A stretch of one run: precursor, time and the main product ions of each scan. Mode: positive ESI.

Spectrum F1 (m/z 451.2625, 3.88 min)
135.0854=14.2
143.1056=14.2
191.1431=14.0
251.1696=27.9
277.0988=22.4
279.1556=14.4
286.1483=18.1
296.1284=14.9
313.0900=15.8
393.2287=14.9
395.2286=15.8
449.2555=60.4
449.4690=15.3
451.2669=100.0

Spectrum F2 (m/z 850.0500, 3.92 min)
119.0918=4.6
169.1052=6.0
187.1076=5.4
297.9306=5.2
358.1376=4.7
365.1706=6.7
469.9668=4.7
491.3169=4.8
543.9548=5.9
563.9717=11.6
675.9777=13.9
808.0060=100.0
809.0164=18.2
850.0591=52.4

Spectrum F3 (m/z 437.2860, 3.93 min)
153.0888=12.3
171.0856=9.0
184.0663=10.2
209.0882=8.8
211.0859=10.7
217.1354=9.9
251.1569=11.5
279.1653=9.4
329.2107=10.6
343.1136=9.0
419.2764=9.0
435.2295=25.5
435.2797=32.3
437.2866=100.0

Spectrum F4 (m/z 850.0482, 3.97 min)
193.0838=6.8
211.0824=6.0
228.9656=8.2
239.0577=5.5
327.9854=6.6
346.9821=5.7
440.9810=6.3
452.9292=6.3
563.9638=7.2
655.9820=7.2
675.9974=9.2
807.9986=100.0
808.9942=29.4
850.0470=36.5

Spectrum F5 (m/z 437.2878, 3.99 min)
215.1038=9.0
217.1250=9.0
221.0809=9.2
252.0385=8.5
270.1480=9.9
278.1471=8.5
295.1534=9.5
365.1987=8.5
379.1897=9.9
381.2415=9.3
419.2414=17.9
419.2848=8.6
435.2712=48.7
437.2886=100.0

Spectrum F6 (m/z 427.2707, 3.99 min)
99.0406=31.9
173.0795=16.0
184.0804=21.1
188.0958=19.1
223.1287=19.9
239.0961=19.4
253.1439=15.1
257.1500=17.9
308.1826=18.5
350.2066=15.4
392.2565=21.7
425.2180=16.2
425.3411=17.7
427.2676=100.0

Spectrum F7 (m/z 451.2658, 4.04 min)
99.0436=42.8
173.0607=34.3
189.0999=39.8
209.1480=33.3
231.0623=48.7
261.1071=55.7
271.1017=31.8
277.0829=36.8
335.1826=100.0
415.2294=41.8
434.2129=36.8
435.2328=40.3
449.2226=49.7
449.2586=87.0

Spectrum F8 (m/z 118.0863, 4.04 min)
118.0621=12.4
118.0891=100.0

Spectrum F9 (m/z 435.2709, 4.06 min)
125.0961=8.6
134.0994=9.8
151.0575=7.6
245.1430=11.2
253.1063=7.8
261.1091=13.2
333.1910=9.4
381.2779=9.8
401.2189=10.8
415.2489=10.7
426.1983=9.6
433.2430=16.7
433.2735=9.8
435.2717=100.0

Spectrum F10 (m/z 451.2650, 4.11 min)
153.1003=11.1
167.0682=8.1
227.1645=8.2
229.1520=9.5
251.1321=8.8
252.1279=8.6
279.1452=9.7
286.2076=8.8
291.1542=10.7
309.1562=14.1
319.1809=8.4
335.1905=13.9
449.2504=14.8
451.2603=100.0

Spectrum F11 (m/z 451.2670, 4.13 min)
194.0573=8.5
223.0903=9.6
235.1260=9.6
238.1050=10.5
250.1504=9.7
251.1227=16.7
252.1254=8.3
275.1621=8.6
291.1610=21.1
339.1875=9.4
375.2381=9.3
417.1655=9.4
449.2307=18.5
451.2667=100.0

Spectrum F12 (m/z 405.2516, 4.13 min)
97.1023=54.8
155.0808=35.1
189.1087=26.3
195.1394=28.5
199.0690=31.2
217.1381=28.5
227.1307=46.0
245.1450=99.1
286.0661=27.6
301.0778=25.9
347.0815=29.0
375.2121=29.4
387.2348=100.0
403.2255=27.6

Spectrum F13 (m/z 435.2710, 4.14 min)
104.0446=12.8
149.0354=17.9
155.1117=9.7
166.0671=10.2
203.0861=10.4
217.1226=14.3
221.0830=12.5
231.0544=10.9
278.1125=15.6
352.2775=9.7
377.1951=8.9
394.1857=9.2
433.2473=10.9
435.2743=100.0

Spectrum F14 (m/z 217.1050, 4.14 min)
217.1020=100.0
217.1478=16.6

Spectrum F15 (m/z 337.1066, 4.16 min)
169.0813=7.9
187.1136=1.5
235.0960=5.0
275.0572=3.6
277.1001=7.8
278.1686=3.9
291.1916=3.8
319.2675=5.5
321.1730=3.8
321.2476=2.1
335.1467=5.2
335.1879=1.7
335.2170=30.4
337.1054=100.0

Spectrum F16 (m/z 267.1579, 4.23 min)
95.0847=51.4
103.0435=28.0
151.1443=24.5
157.1185=31.1
205.1659=14.0
210.0773=14.0
227.0526=17.8
231.1352=32.2
233.1566=15.7
267.1545=100.0

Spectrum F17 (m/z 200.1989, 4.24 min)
88.0730=17.4
103.0709=9.6
168.6305=4.3
200.2027=100.0

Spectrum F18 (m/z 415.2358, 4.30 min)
137.0595=65.8
173.1314=100.0
176.0394=90.4
177.0486=82.2
189.1282=94.5
199.0965=68.5
215.1712=93.2
231.1049=72.6
263.1742=67.1
273.1131=82.2
294.1908=69.9
379.2708=84.9
394.2043=86.3
397.2663=65.8

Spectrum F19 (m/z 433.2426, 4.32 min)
167.0710=60.9
169.1098=65.5
187.1146=62.0
189.1016=60.9
219.0703=80.4
245.1432=91.9
251.1532=64.4
357.1727=71.2
368.2001=72.4
377.1953=60.9
415.1899=63.2
415.2252=100.0
431.2451=65.5
431.3047=74.7

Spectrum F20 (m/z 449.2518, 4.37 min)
87.0063=24.1
177.1190=24.1
183.1006=27.4
185.0846=22.2
187.1555=28.1
193.1250=23.7
237.0755=20.7
289.1351=22.6
293.1692=32.2
317.1895=21.1
421.1565=28.9
447.2324=31.1
447.2885=41.1
449.2580=100.0

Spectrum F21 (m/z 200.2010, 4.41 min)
155.1033=8.7
163.1449=13.0
173.0877=14.1
200.1981=100.0

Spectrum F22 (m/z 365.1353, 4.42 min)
127.0750=79.3
135.0821=100.0
149.0563=97.6
183.1026=73.2
194.0752=80.5
209.0823=65.9
225.0577=74.4
235.1699=62.2
279.1707=61.0
307.1549=62.2
345.1225=57.3
347.1768=72.0
363.1801=83.0
363.2155=95.1

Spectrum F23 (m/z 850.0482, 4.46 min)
263.1874=6.5
319.9374=6.5
359.9378=8.2
410.2527=6.5
411.9435=7.1
431.9776=11.5
543.9540=11.8
543.9945=6.5
563.9585=7.5
675.9940=13.7
676.9821=12.0
808.0097=100.0
809.0128=22.8
850.0519=41.2

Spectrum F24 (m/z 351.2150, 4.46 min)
109.0625=6.6
113.0631=10.6
189.1031=8.8
249.1548=7.5
254.0818=10.9
283.1177=8.3
291.1154=8.3
307.1899=7.2
333.1938=8.3
335.0742=8.3
335.2225=8.1
349.1411=9.7
349.1971=17.8
351.2122=100.0

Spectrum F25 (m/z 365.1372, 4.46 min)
89.0589=12.3
133.0839=17.0
151.1133=11.2
227.1545=11.2
274.0889=12.3
285.0939=13.7
296.2010=14.5
304.2187=12.6
328.2398=10.8
331.2246=11.7
333.1336=10.6
363.1740=26.0
363.2157=18.5
365.1383=100.0

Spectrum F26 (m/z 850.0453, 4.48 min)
133.0832=7.7
175.9874=4.6
181.0616=5.8
248.9119=7.2
283.0582=5.5
328.9763=4.1
543.9566=4.3
563.9673=5.0
655.9609=5.9
675.9771=7.5
695.9860=4.3
807.9955=100.0
808.9863=13.4
850.0493=53.0

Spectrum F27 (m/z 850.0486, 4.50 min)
173.0599=5.1
182.1069=8.0
227.9247=8.0
248.9261=4.6
256.9671=4.5
405.1993=4.7
411.9490=5.7
412.9325=4.5
563.9573=7.0
675.9829=14.2
808.0008=100.0
809.0024=23.0
809.9914=5.5
850.0469=56.4

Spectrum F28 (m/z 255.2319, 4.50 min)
97.0987=32.2
110.0700=29.5
157.1149=37.4
179.1451=30.4
182.0835=20.3
195.1406=100.0
195.1756=19.8
199.1820=31.3
219.2121=83.7
237.1502=16.7
237.1850=20.3
237.2286=94.7
238.2163=15.0
239.9097=17.2

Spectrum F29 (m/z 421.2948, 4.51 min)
143.1066=9.9
157.1066=8.0
211.1718=9.6
215.1085=9.0
218.1118=7.6
263.2010=7.2
308.2458=5.6
361.2394=6.2
403.2801=5.6
404.2803=5.0
419.2212=8.8
419.2414=11.5
419.2759=14.8
421.2927=100.0

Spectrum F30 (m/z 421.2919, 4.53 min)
129.0479=52.1
131.0405=51.2
172.0918=58.0
175.1641=45.4
180.9921=65.5
235.1349=45.4
275.1359=58.8
311.1462=45.4
356.3152=42.9
367.1108=56.3
386.2360=49.6
401.2347=62.2
403.2985=48.7
419.2760=100.0

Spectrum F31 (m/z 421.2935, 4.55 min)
135.0830=6.9
184.0684=7.4
189.1250=10.7
201.1321=8.1
235.1630=8.2
250.1863=7.0
257.1573=7.6
273.1443=8.1
299.1880=7.8
316.1551=7.0
333.2175=7.2
403.2923=7.4
419.2482=25.7
421.2940=100.0

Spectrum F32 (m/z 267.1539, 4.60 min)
85.0980=26.3
95.0838=12.0
113.0933=16.5
153.0883=19.0
155.1377=20.6
193.1593=13.3
221.0349=6.3
231.1572=4.7
236.2322=33.9
246.2157=21.5
248.1970=13.3
251.1960=20.9
264.2316=16.5
267.1505=100.0

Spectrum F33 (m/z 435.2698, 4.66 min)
149.0572=7.0
197.1202=7.4
227.1317=6.5
229.1598=9.5
237.0850=7.3
245.1840=6.5
275.1381=6.1
320.1999=9.1
333.2102=6.8
377.2359=6.9
415.1720=8.1
415.2440=9.6
433.2643=26.1
435.2761=100.0

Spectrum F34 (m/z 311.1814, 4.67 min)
183.0927=65.5
191.1136=78.6
193.1153=100.0
209.1136=76.2
229.1968=72.7
230.1494=84.5
237.1842=58.3
251.2430=65.5
291.2025=67.9
292.8360=59.5
295.2350=58.3
306.1747=58.3
309.1711=84.5
309.2095=51.2

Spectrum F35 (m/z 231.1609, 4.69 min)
120.9622=3.1
121.1014=12.2
139.1095=14.4
185.1459=12.9
197.1485=8.7
203.1344=21.9
209.1118=11.8
213.1862=9.4
231.1600=100.0

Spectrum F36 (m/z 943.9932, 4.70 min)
203.1803=11.2
353.1658=10.1
386.2386=10.3
443.1528=11.0
449.2375=10.5
467.2500=9.7
483.2059=14.1
517.2786=12.4
537.1538=10.9
547.1532=10.1
566.9661=10.3
579.2693=12.9
602.9166=10.5
943.9879=100.0

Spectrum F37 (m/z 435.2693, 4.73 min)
141.0630=15.6
153.0873=18.0
158.1075=26.8
192.1057=17.4
214.1265=16.9
235.1624=12.5
253.1219=11.2
333.1930=12.0
354.2921=14.1
375.2689=14.3
415.2382=11.2
433.2398=25.5
433.2620=34.9
435.2663=100.0

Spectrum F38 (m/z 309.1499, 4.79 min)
162.0750=12.3
170.0741=6.1
185.0933=6.3
203.1118=7.8
205.1160=6.3
207.0807=6.7
229.0872=12.0
235.0768=13.8
235.1374=6.4
249.1266=9.2
267.1062=8.8
275.1964=7.1
292.1978=7.4
309.1515=100.0

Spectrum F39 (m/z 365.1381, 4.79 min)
135.0789=16.4
139.0738=14.4
155.1098=17.4
163.1097=12.1
165.0935=17.1
169.0953=12.1
186.1300=15.1
221.1500=14.4
305.1321=20.7
331.2354=16.9
336.0250=13.9
349.2310=15.1
363.2556=12.6
365.1409=100.0

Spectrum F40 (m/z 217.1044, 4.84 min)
107.0715=16.8
159.0791=10.4
171.1011=14.7
181.1181=11.3
185.1190=14.7
188.1467=23.7
189.1110=15.3
203.1260=44.2
217.1079=100.0

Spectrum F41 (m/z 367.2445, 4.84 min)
162.1426=20.4
166.0865=33.1
179.1018=21.5
187.1282=25.8
203.1421=19.6
238.1465=23.3
290.2440=18.2
297.1707=32.7
298.2438=18.9
325.0168=18.9
358.0705=28.0
365.1489=17.1
365.2242=37.8
367.2431=100.0

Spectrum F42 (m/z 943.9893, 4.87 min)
269.1553=9.2
314.1756=12.8
353.1991=10.4
359.1998=9.5
386.1181=10.0
435.2491=13.0
479.2693=10.9
529.2712=8.3
533.2761=9.7
630.3243=8.8
707.2487=9.0
723.3952=14.0
941.2047=10.4
943.9902=100.0

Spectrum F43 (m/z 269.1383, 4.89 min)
142.1359=69.2
163.1109=20.2
197.0833=51.9
208.1407=42.3
211.0460=35.6
211.2030=100.0
228.2394=34.6
229.2151=70.2
233.2143=43.3
245.8584=17.3
250.1522=28.8
251.1942=25.0
254.2413=62.5

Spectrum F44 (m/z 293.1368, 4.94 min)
161.0218=21.3
177.1589=15.2
195.1800=11.3
205.0845=20.0
225.1041=13.5
256.1706=16.8
259.2172=14.5
275.2002=16.5
276.2108=16.5
277.2112=12.3
291.1174=9.4
291.1877=11.9
293.1339=100.0

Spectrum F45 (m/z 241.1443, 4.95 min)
101.0639=11.4
109.1023=9.7
113.0568=11.8
155.0760=34.2
159.1121=7.6
165.0869=10.5
181.1211=100.0
182.1257=12.4
200.2052=10.8
205.1926=17.1
213.1454=10.5
224.2084=16.2
225.1508=11.4
241.1434=27.0

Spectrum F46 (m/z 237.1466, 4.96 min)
97.1023=29.1
101.0583=10.3
109.0993=23.0
111.0778=14.2
119.0795=4.2
149.1341=25.1
164.1073=17.3
177.0893=16.7
177.2038=5.5
215.0939=12.1
237.1462=100.0

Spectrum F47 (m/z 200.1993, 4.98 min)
98.0640=11.1
165.1307=12.7
171.1440=7.2
176.9559=8.3
178.9805=10.5
181.1240=12.4
200.2028=100.0

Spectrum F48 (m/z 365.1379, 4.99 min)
140.0244=11.0
167.0710=9.0
210.1103=10.1
254.1577=8.7
304.1665=8.3
305.2529=6.1
319.1148=8.7
323.1264=7.6
331.2252=13.5
348.2575=7.4
355.6661=4.0
363.1856=7.2
363.2242=7.4
365.1376=100.0

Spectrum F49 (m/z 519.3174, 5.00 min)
233.0793=5.0
234.0682=5.2
317.2089=4.1
322.9296=4.9
336.0689=5.4
374.2434=4.6
403.2448=5.6
457.2864=6.7
459.2345=3.8
480.4830=6.4
501.0213=3.9
506.4352=5.1
517.3140=10.1
519.3182=100.0

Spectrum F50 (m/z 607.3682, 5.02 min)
171.1313=3.3
172.1408=2.8
184.0747=2.8
193.1209=4.2
209.0717=3.7
245.1323=4.2
281.2065=2.9
297.2009=3.1
337.0998=3.6
463.2574=5.5
545.2438=3.0
547.2889=2.7
604.4242=4.1
607.3677=100.0

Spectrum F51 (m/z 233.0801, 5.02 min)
163.1476=16.7
198.1860=19.0
201.1546=14.9
233.0806=100.0

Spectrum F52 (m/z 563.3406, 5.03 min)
183.1053=40.4
189.1286=27.9
231.0356=27.9
288.1955=33.2
289.1553=35.1
293.1948=35.6
339.1690=29.8
413.1515=30.8
436.7797=26.4
445.2628=27.4
448.2959=33.2
461.2785=32.7
545.3790=35.6
561.3348=100.0

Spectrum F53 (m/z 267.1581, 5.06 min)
133.1003=19.1
153.0935=19.6
181.1553=9.1
185.1133=10.3
231.2202=7.6
236.1982=18.6
251.1240=14.1
267.1560=100.0

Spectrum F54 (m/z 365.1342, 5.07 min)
110.0723=15.0
121.1040=8.0
141.0539=7.9
156.0812=20.1
167.0689=13.1
173.0826=11.2
183.1884=7.3
184.9812=7.6
194.1157=7.6
267.1667=11.2
281.1802=8.0
300.1945=11.1
320.2689=9.6
365.1391=100.0

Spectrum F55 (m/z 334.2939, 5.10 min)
105.0320=72.3
195.1046=95.4
311.1072=100.0
322.0775=49.2

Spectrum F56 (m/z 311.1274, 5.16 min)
142.9397=34.2
151.1555=54.7
159.0808=60.7
165.1307=54.7
169.1203=43.6
173.1188=47.8
210.1638=61.5
229.1737=40.2
271.2638=34.2
291.1972=100.0
292.1960=59.8
294.2517=48.7
295.1844=36.7
309.2054=49.6

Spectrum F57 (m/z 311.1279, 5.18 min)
135.1156=13.1
142.9360=10.1
213.1502=16.8
221.1546=11.9
231.1849=16.4
249.1417=10.5
253.1593=6.5
265.2160=8.9
270.2478=9.5
271.2677=23.0
275.2084=6.9
294.2643=10.3
295.2296=8.9
311.1241=100.0

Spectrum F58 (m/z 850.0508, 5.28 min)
175.9875=3.3
319.9370=4.0
431.9442=3.3
451.9609=3.1
543.9626=4.3
655.9833=3.6
675.9824=9.2
676.9792=3.3
808.0040=100.0
809.0069=19.3
810.0193=3.5
850.0528=40.5

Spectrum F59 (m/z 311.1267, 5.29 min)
85.0586=11.5
88.0315=6.4
142.9435=19.1
147.0812=9.5
152.1265=11.0
181.0900=8.9
187.0922=8.0
201.1696=6.9
237.0380=6.6
245.1380=11.9
293.2245=11.5
295.2329=22.7
309.1787=8.4
311.1276=100.0

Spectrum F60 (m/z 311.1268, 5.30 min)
107.0822=12.4
123.0757=8.8
142.9372=26.0
165.1268=7.9
177.1274=12.4
183.1754=11.0
207.1296=9.4
234.1970=6.3
251.1935=10.4
252.1635=5.4
263.2336=10.6
275.2065=11.0
292.1901=10.4
311.1253=100.0

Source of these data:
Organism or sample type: Homo sapiens
Mass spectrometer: maXis
Preparation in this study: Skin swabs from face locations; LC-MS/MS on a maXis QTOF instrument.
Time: day 14, 24 hours after use
Material: facial skin swab
Treatment: Colgate facial cleanser
Data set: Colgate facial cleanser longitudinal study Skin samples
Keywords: Facial cleanser, skin, temporal
